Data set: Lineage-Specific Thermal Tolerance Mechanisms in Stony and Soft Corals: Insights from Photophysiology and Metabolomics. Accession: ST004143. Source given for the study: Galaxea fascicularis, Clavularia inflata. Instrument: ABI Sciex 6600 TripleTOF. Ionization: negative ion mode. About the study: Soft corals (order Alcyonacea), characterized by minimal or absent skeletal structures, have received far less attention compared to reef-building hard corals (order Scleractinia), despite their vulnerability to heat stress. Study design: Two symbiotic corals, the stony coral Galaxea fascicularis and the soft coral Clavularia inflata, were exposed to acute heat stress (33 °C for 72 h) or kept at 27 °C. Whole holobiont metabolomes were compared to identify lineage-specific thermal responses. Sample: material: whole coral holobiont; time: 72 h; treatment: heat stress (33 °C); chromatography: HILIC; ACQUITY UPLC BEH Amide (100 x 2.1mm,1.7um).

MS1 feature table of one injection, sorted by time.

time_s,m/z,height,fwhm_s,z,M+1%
119,351.218,6.9e6,14,-,-
119,754.584,6.0e6,5,1,37
119,617.439,4.0e6,5,1,32
119,79.957,3.3e6,5,-,-
119,650.231,3.1e6,5,-,-
119,227.202,2.3e6,7,-,-
119,166.018,1.7e6,8,-,-
119,453.159,1.6e6,6,-,-
119,183.048,1.4e6,7,-,-
119,381.265,1.4e6,5,-,-
119,480.337,1.3e6,10,-,-
119,133.052,1.3e6,49,-,-
119,419.208,1.0e6,9,-,-
119,248.963,8.4e5,13,-,-
119,138.971,7.0e5,7,-,-
120,650.413,9.5e6,7,1,34
120,259.061,6.1e6,6,-,-
120,119.976,5.5e6,16,-,-
120,86.008,3.2e6,102,-,-
120,664.427,3.0e6,8,1,45
120,242.070,2.4e6,7,-,-
120,71.014,1.9e6,51,-,-
120,603.423,1.8e6,6,-,-
120,633.216,1.5e6,5,-,-
120,830.566,1.4e6,6,-,-
120,847.303,1.3e6,4,-,-
120,243.066,9.9e5,6,-,-
120,631.418,9.4e5,7,-,-
120,98.956,9.3e5,5,-,-
120,123.020,8.6e5,85,-,-
120,283.254,7.2e5,9,-,-
120,596.394,5.3e6,5,1,27
120,572.417,4.1e6,6,1,34
120,740.569,3.6e6,5,1,39
120,623.413,3.5e6,7,1,36
120,363.181,1.3e6,18,-,-
120,258.065,1.2e6,8,-,-
120,637.472,1.2e6,4,-,-
120,783.538,1.0e6,27,-,-
120,669.413,8.2e5,15,-,-
